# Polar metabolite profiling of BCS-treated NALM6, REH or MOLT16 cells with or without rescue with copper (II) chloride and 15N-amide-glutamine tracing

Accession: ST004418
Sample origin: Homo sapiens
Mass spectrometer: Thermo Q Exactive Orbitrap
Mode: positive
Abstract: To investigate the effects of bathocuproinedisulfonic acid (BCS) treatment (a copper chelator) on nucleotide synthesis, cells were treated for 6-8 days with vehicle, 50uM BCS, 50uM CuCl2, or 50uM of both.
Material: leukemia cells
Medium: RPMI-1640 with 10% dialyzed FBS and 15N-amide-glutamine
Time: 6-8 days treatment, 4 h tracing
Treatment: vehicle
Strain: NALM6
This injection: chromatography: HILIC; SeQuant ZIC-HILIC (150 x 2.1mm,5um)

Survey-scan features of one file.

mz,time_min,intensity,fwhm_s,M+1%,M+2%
441.035,10.52,6.8e4,9,-,-
229.199,10.52,6.7e4,10,-,-
226.056,10.54,5.6e5,13,-,-
330.081,10.54,3.6e5,24,13,-
279.081,10.54,3.3e5,53,-,-
221.077,10.54,3.2e5,43,-,-
350.071,10.54,3.0e5,30,-,-
288.070,10.54,2.4e5,16,-,-
363.053,10.54,2.1e5,21,-,-
444.078,10.54,2.0e5,12,-,-
290.086,10.54,2.0e5,27,-,-
246.984,10.54,1.9e5,13,-,-
262.102,10.54,1.8e5,21,-,-
284.060,10.54,1.7e5,12,-,-
320.060,10.54,1.6e5,56,-,-
449.033,10.54,1.4e5,13,-,-
303.974,10.54,1.3e5,16,-,-
426.067,10.54,1.1e5,13,-,-
140.034,10.54,1.0e5,19,-,-
128.107,10.54,8.6e4,87,-,-
244.044,10.54,7.3e4,16,-,-
256.263,10.54,6.8e4,70,-,-
75.100,10.54,6.6e4,18,-,-
277.065,10.54,6.6e4,18,-,-
189.051,10.54,6.5e4,15,-,-
314.107,10.57,6.9e5,13,-,-
112.087,10.57,2.5e5,6,-,-
308.096,10.57,2.4e5,44,-,-
97.076,10.57,2.0e5,13,-,-
264.070,10.57,2.0e5,40,-,-
190.050,10.57,1.4e5,53,-,-
397.163,10.57,1.3e5,27,-,-
461.015,10.57,1.3e5,13,-,-
439.019,10.57,1.2e5,9,-,-
359.068,10.57,1.1e5,16,-,-
268.102,10.57,9.3e4,24,-,-
414.076,10.57,9.0e4,16,-,-
184.085,10.57,7.8e4,15,-,-
460.038,10.57,7.5e4,9,-,-
392.081,10.57,6.3e4,16,-,-
337.086,10.59,4.4e5,16,17,-
342.101,10.59,6.8e4,21,-,-
234.077,10.62,6.7e4,25,-,-
209.003,10.64,2.8e5,15,-,-
103.087,10.64,1.3e5,6,-,-
252.992,10.64,1.2e5,16,-,-
248.087,10.64,1.2e5,18,-,-
201.051,10.64,1.1e5,15,-,-
261.053,10.64,9.5e4,9,-,-
163.076,10.64,5.8e4,46,-,-
335.072,10.67,4.4e5,12,-,-
390.063,10.67,1.3e5,25,-,-
353.106,10.67,1.2e5,41,-,-
357.054,10.67,1.1e5,11,-,-
390.102,10.67,9.3e4,22,-,-
375.088,10.67,9.1e4,36,-,-
196.017,10.67,8.6e4,24,-,-
139.018,10.67,6.1e4,19,-,-
347.057,10.69,1.3e5,16,-,-
283.018,10.69,8.1e4,15,-,-
333.104,10.69,7.6e4,12,-,-
376.085,10.69,6.4e4,33,-,-
317.046,10.69,5.9e4,15,-,-
868.133,10.72,9.0e4,12,-,-
113.964,10.72,8.4e4,36,-,-
142.123,10.72,7.7e4,55,-,-
246.060,10.72,7.5e4,25,-,-
598.000,10.74,2.0e5,24,-,-
223.075,10.74,1.9e5,14,-,-
295.076,10.74,1.8e5,12,-,-
460.203,10.74,9.5e4,64,-,-
119.090,10.74,8.9e4,71,-,-
342.041,10.74,8.4e4,24,-,-
118.065,10.74,7.7e4,60,-,-
160.133,10.74,7.1e4,33,-,-
144.138,10.74,6.2e4,16,-,-
297.133,10.74,6.0e4,21,-,-
230.027,10.77,2.9e5,27,-,-
663.451,10.77,1.5e5,12,-,-
680.474,10.77,1.5e5,9,-,-
421.334,10.77,1.3e5,12,-,-
270.102,10.77,9.3e4,40,-,-
203.053,10.77,7.4e4,9,-,-
178.036,10.77,5.9e4,12,-,-
171.040,10.79,1.8e5,12,-,-
150.998,10.79,9.3e4,15,-,-
148.051,10.79,6.9e4,16,-,-
334.076,10.82,3.3e5,9,-,-
123.079,10.82,1.7e5,22,-,-
280.065,10.84,5.1e5,13,10,-
138.066,10.84,2.6e5,18,-,-
306.081,10.84,2.1e5,13,-,-
347.070,10.84,1.4e5,21,-,-
146.165,10.84,6.9e4,33,-,-
95.018,10.84,6.0e4,9,-,-
167.093,10.87,6.2e5,18,-,-
112.051,10.87,3.5e5,19,-,-
72.068,10.87,3.2e5,12,-,-
445.977,10.87,3.0e5,9,-,-
489.084,10.87,2.8e5,13,-,-
96.056,10.87,2.4e5,15,-,-
721.503,10.87,2.2e5,6,-,-
98.068,10.87,1.7e5,9,-,-
444.378,10.87,1.7e5,31,-,-
461.358,10.87,1.6e5,37,-,-
457.303,10.87,1.6e5,19,-,-
277.054,10.87,1.5e5,12,-,-
98.068,10.87,1.4e5,10,-,-
128.143,10.87,1.4e5,22,-,-
96.068,10.87,1.1e5,16,-,-
139.098,10.87,1.0e5,30,-,-
346.075,10.87,1.0e5,21,-,-
169.061,10.87,8.8e4,36,-,-
177.066,10.87,8.0e4,12,-,-
91.054,10.87,8.0e4,22,-,-
130.159,10.87,8.0e4,24,-,-
196.061,10.87,7.7e4,21,-,-
97.040,10.87,7.3e4,39,-,-
135.102,10.87,6.9e4,43,-,-
229.045,10.87,6.9e4,7,-,-
109.063,10.87,6.8e4,13,-,-
384.294,10.87,6.6e4,27,-,-
369.052,10.87,6.5e4,12,-,-
198.149,10.87,6.3e4,33,-,-
119.086,10.89,4.4e5,37,-,-
158.081,10.89,6.0e4,22,-,-
166.109,10.92,6.7e5,18,-,-
149.082,10.92,6.5e5,18,8,-
114.066,10.92,3.8e5,18,-,-
99.068,10.92,3.2e5,15,-,-
318.080,10.92,3.1e5,16,-,-
125.071,10.92,2.5e5,24,-,-
97.064,10.92,2.4e5,16,-,-
71.060,10.92,1.7e5,12,-,-
100.039,10.92,1.6e5,19,-,-
484.129,10.92,1.6e5,19,-,-
115.050,10.92,1.3e5,19,-,-
121.064,10.92,1.2e5,16,-,-
392.100,10.92,9.4e4,13,-,-
393.101,10.92,7.2e4,31,-,-
177.128,10.92,6.1e4,25,-,-
283.052,10.94,3.2e5,9,-,-
133.080,10.94,2.6e5,21,-,-
237.163,10.94,9.5e4,86,-,-
84.056,10.94,8.4e4,18,-,-
73.076,10.97,2.6e5,9,-,-
97.076,10.97,1.9e5,7,-,-
126.066,10.97,1.7e5,19,-,-
124.095,10.97,1.5e5,18,-,-
220.119,10.97,1.4e5,30,-,-
152.082,10.97,1.0e5,30,-,-
288.195,10.97,9.8e4,74,-,-
95.060,10.97,8.8e4,42,-,-
151.097,10.97,8.6e4,42,-,-
120.089,10.97,7.6e4,15,-,-
131.082,10.97,7.5e4,9,-,-
296.096,10.99,6.8e5,6,-,-
247.092,10.99,6.5e5,6,-,-
185.092,10.99,5.7e5,6,-,-
140.082,10.99,5.7e5,18,-,-
124.082,10.99,5.6e5,4,-,-
202.109,10.99,5.3e5,16,-,-
275.086,10.99,5.2e5,6,-,-
124.091,10.99,5.0e5,6,-,-
159.077,10.99,5.0e5,22,-,-
322.075,10.99,4.6e5,6,-,-
232.081,10.99,4.5e5,6,-,-
161.082,10.99,4.4e5,16,-,-
133.061,10.99,3.9e5,7,-,-
125.082,10.99,3.6e5,16,-,-
155.093,10.99,3.6e5,16,-,-
147.077,10.99,3.4e5,6,-,-
303.081,10.99,3.2e5,7,-,-
141.066,10.99,3.2e5,40,-,-
203.067,10.99,3.0e5,6,-,-
112.087,10.99,3.0e5,7,-,-
295.112,10.99,2.9e5,6,-,-
365.081,10.99,2.8e5,35,-,-
257.076,10.99,2.8e5,6,-,-
113.071,10.99,2.7e5,7,-,-
122.081,10.99,2.7e5,6,-,-
188.056,10.99,2.7e5,6,-,-
217.082,10.99,2.6e5,7,-,-
203.103,10.99,2.5e5,4,-,-
278.098,10.99,2.5e5,6,-,-
219.097,10.99,2.4e5,9,-,-
213.087,10.99,2.4e5,6,-,-
164.103,10.99,2.3e5,6,-,-
289.054,10.99,2.1e5,6,-,-
259.091,10.99,1.9e5,7,-,-
166.098,10.99,1.8e5,16,-,-
124.051,10.99,1.8e5,6,-,-
111.055,10.99,1.7e5,61,-,-
201.087,10.99,1.6e5,4,-,-
195.077,10.99,1.6e5,22,-,-
239.066,10.99,1.6e5,13,-,-
225.087,10.99,1.6e5,12,-,-
120.056,10.99,1.6e5,25,-,-
93.021,10.99,1.6e5,28,-,-
179.112,10.99,1.5e5,15,-,-
129.066,10.99,1.5e5,18,-,-
189.087,10.99,1.3e5,4,-,-
289.102,10.99,1.2e5,6,-,-
173.092,10.99,1.1e5,6,-,-
261.107,10.99,1.1e5,4,-,-
124.102,10.99,1.1e5,16,-,-
126.022,10.99,1.1e5,10,-,-
124.074,10.99,1.1e5,16,-,-
384.075,10.99,1.1e5,7,-,-
229.081,10.99,1.1e5,9,-,-
214.071,10.99,1.1e5,15,-,-
138.086,10.99,1.1e5,16,-,-
430.090,10.99,1.0e5,13,-,-
124.096,10.99,9.9e4,7,-,-
216.086,10.99,9.7e4,7,-,-
136.087,10.99,9.6e4,30,-,-
222.108,10.99,9.4e4,7,-,-
187.071,10.99,9.0e4,4,-,-
157.061,10.99,8.9e4,15,-,-
168.012,10.99,8.1e4,6,-,-
310.112,10.99,8.1e4,12,-,-
75.055,10.99,8.1e4,27,-,-
143.082,10.99,8.1e4,28,-,-
320.107,10.99,8.1e4,7,-,-
315.081,10.99,7.9e4,28,-,-
151.087,10.99,7.6e4,46,-,-
168.069,10.99,7.4e4,9,-,-
302.243,10.99,7.3e4,10,-,-
163.098,10.99,7.1e4,31,-,-
88.039,10.99,6.6e4,21,-,-
183.077,10.99,6.5e4,6,-,-
154.098,10.99,6.5e4,16,-,-
173.056,10.99,6.3e4,24,-,-
241.081,10.99,6.1e4,13,-,-
245.193,10.99,5.8e4,42,-,-
136.062,11.04,6.0e5,6,-,-
391.097,11.07,5.3e5,16,-,-
561.920,11.07,4.3e5,13,-,-
405.008,11.07,3.1e5,6,-,-
225.050,11.07,2.3e5,7,-,-
277.065,11.07,2.0e5,7,-,-
348.054,11.07,1.9e5,13,-,-
366.101,11.07,1.5e5,18,-,-
164.067,11.07,1.5e5,33,-,-
143.045,11.07,1.4e5,16,-,-
512.001,11.07,1.2e5,13,-,-
591.003,11.07,1.2e5,12,-,-
627.946,11.07,1.1e5,13,-,-
629.940,11.07,1.1e5,13,-,-
139.018,11.07,1.0e5,18,-,-
275.039,11.07,9.9e4,12,-,-
262.068,11.07,7.7e4,15,-,-
112.087,11.12,2.3e5,6,-,-
97.076,11.12,2.0e5,6,-,-
195.135,11.14,6.3e5,4,-,-
258.109,11.14,5.8e5,18,-,-
197.104,11.14,5.6e5,4,-,-
202.109,11.14,5.5e5,4,-,-
166.109,11.14,5.5e5,4,-,-
167.093,11.14,4.6e5,4,-,-
125.082,11.14,4.3e5,4,-,-
219.135,11.14,2.0e5,12,-,-
126.094,11.14,1.9e5,10,-,-
166.098,11.14,1.6e5,6,-,-
148.087,11.14,9.2e4,12,-,-
284.060,11.14,8.8e4,13,-,-
165.114,11.14,8.1e4,9,-,-
291.129,11.16,6.8e5,13,-,-
739.986,11.16,6.1e5,7,28,16
570.997,11.16,5.7e5,13,30,107
585.085,11.16,5.5e5,13,20,5
737.991,11.16,5.3e5,7,34,-
334.088,11.16,5.0e5,10,14,-
563.914,11.16,4.1e5,13,-,-
602.948,11.16,2.7e5,13,32,91
584.087,11.16,2.4e5,13,-,-
423.032,11.16,2.4e5,15,-,-
123.041,11.16,1.8e5,15,-,-
589.009,11.16,1.1e5,12,-,-
422.035,11.16,1.1e5,13,-,-
348.069,11.16,8.8e4,21,-,-
350.062,11.16,8.3e4,10,-,-
574.990,11.16,7.8e4,13,-,-
180.051,11.16,7.2e4,9,-,-
565.916,11.16,6.5e4,15,-,-
746.095,11.16,6.1e4,13,-,-
195.040,11.19,4.2e5,9,-,-
213.051,11.19,1.3e5,9,-,-
261.059,11.19,9.1e4,15,-,-
259.055,11.19,8.1e4,19,-,-
165.051,11.19,7.9e4,13,-,-
184.065,11.19,7.4e4,27,-,-
252.071,11.19,6.8e4,26,-,-
232.014,11.19,6.6e4,29,-,-
100.063,11.21,6.8e5,6,-,-
99.055,11.21,6.6e5,6,-,-
149.082,11.21,5.7e5,6,-,-
111.067,11.21,4.4e5,10,-,-
85.040,11.21,4.2e5,6,-,-
112.051,11.21,2.6e5,13,-,-
98.075,11.21,1.1e5,9,-,-
96.068,11.21,1.1e5,20,-,-
124.095,11.24,1.1e5,9,-,-
85.076,11.26,7.7e4,28,-,-
382.077,11.29,1.3e5,20,-,-
529.988,11.34,9.4e4,26,-,-
178.048,11.36,1.0e5,14,-,-
360.091,11.36,8.6e4,24,-,-
247.055,11.44,4.8e5,9,-,-
442.062,11.44,2.8e5,32,-,-
226.035,11.44,2.2e5,14,-,-
118.079,11.44,2.1e5,20,-,-
365.067,11.44,2.1e5,12,-,-
391.043,11.44,1.9e5,12,-,-
360.112,11.44,1.7e5,12,-,-
447.018,11.44,1.5e5,27,-,-
484.276,11.44,1.4e5,17,-,-
229.045,11.44,1.4e5,23,-,-
200.030,11.44,1.4e5,11,-,-
307.065,11.44,1.3e5,9,-,-
251.087,11.44,1.3e5,20,-,-
531.982,11.44,1.2e5,18,-,-
305.097,11.44,1.1e5,12,-,-
314.107,11.44,1.0e5,17,-,-
128.143,11.44,9.5e4,35,-,-
462.992,11.44,8.8e4,11,-,-
316.065,11.44,8.6e4,33,-,-
234.041,11.44,8.1e4,20,-,-
441.065,11.44,7.4e4,23,-,-
315.081,11.44,7.3e4,15,-,-
319.112,11.44,7.2e4,14,-,-
221.077,11.44,7.1e4,35,-,-
663.452,11.44,6.9e4,6,-,-
310.076,11.44,6.7e4,27,-,-
489.085,11.44,6.5e4,26,-,-
327.078,11.44,6.5e4,15,-,-
243.073,11.44,6.4e4,14,-,-
205.082,11.44,6.0e4,15,-,-
172.061,11.44,5.9e4,29,-,-
441.078,11.49,9.2e4,27,-,-
243.143,11.52,1.7e5,15,-,-
81.045,11.57,3.5e5,6,-,-
196.120,11.57,2.8e5,12,-,-
99.079,11.59,4.0e5,8,-,-
334.076,11.59,2.4e5,14,-,-
153.077,11.59,2.2e5,6,-,-
351.102,11.59,2.2e5,14,-,-
99.055,11.59,1.9e5,8,-,-
125.084,11.59,1.6e5,12,-,-
149.082,11.59,1.5e5,8,-,-
330.028,11.59,1.5e5,26,-,-
482.996,11.59,1.0e5,24,-,-
645.128,11.59,9.9e4,14,-,-
140.995,11.59,9.6e4,6,-,-
292.065,11.59,9.6e4,42,-,-
166.109,11.59,8.9e4,12,-,-
208.982,11.59,8.4e4,15,-,-
334.983,11.59,7.3e4,23,-,-
388.086,11.59,6.7e4,14,-,-
513.120,11.59,6.1e4,21,-,-
178.109,11.62,2.0e5,9,-,-
179.093,11.64,3.6e5,12,-,-
252.992,11.64,3.1e5,26,-,-
246.984,11.64,2.3e5,12,-,-
187.001,11.64,1.8e5,15,-,-
137.059,11.64,1.6e5,8,-,-
348.069,11.64,1.5e5,9,-,-
226.075,11.64,1.4e5,9,-,-
197.104,11.64,1.0e5,14,-,-
268.966,11.64,5.8e4,26,-,-
230.027,11.69,6.4e5,12,-,-
181.009,11.69,4.2e5,24,-,-
469.129,11.69,1.2e5,11,-,-
329.045,11.69,1.0e5,23,-,-
474.084,11.69,9.2e4,12,-,-
336.091,11.69,9.1e4,26,-,-
425.083,11.69,8.8e4,17,-,-
361.086,11.69,8.0e4,12,-,-
457.303,11.69,7.9e4,43,-,-
196.983,11.69,7.5e4,24,-,-
377.081,11.69,7.0e4,18,-,-
364.097,11.82,3.8e5,11,13,-
216.050,11.82,1.1e5,21,-,-
444.078,11.82,7.0e4,15,-,-
260.039,11.87,1.1e5,12,-,-
446.093,11.87,9.2e4,11,-,-
332.044,11.87,7.5e4,17,-,-
266.026,11.87,6.6e4,11,-,-
619.163,11.90,4.2e5,14,22,-
244.044,11.90,4.0e5,14,10,-
174.998,11.90,3.2e5,18,-,-
613.155,11.90,2.8e5,15,25,-
81.045,11.90,2.8e5,9,-,-
233.026,11.90,1.7e5,15,-,-
229.045,11.90,1.5e5,15,-,-
129.018,11.90,1.3e5,30,-,-
443.051,11.90,1.2e5,11,-,-
477.084,11.90,1.2e5,15,-,-
336.999,11.90,1.2e5,20,-,-
347.070,11.90,1.2e5,24,-,-
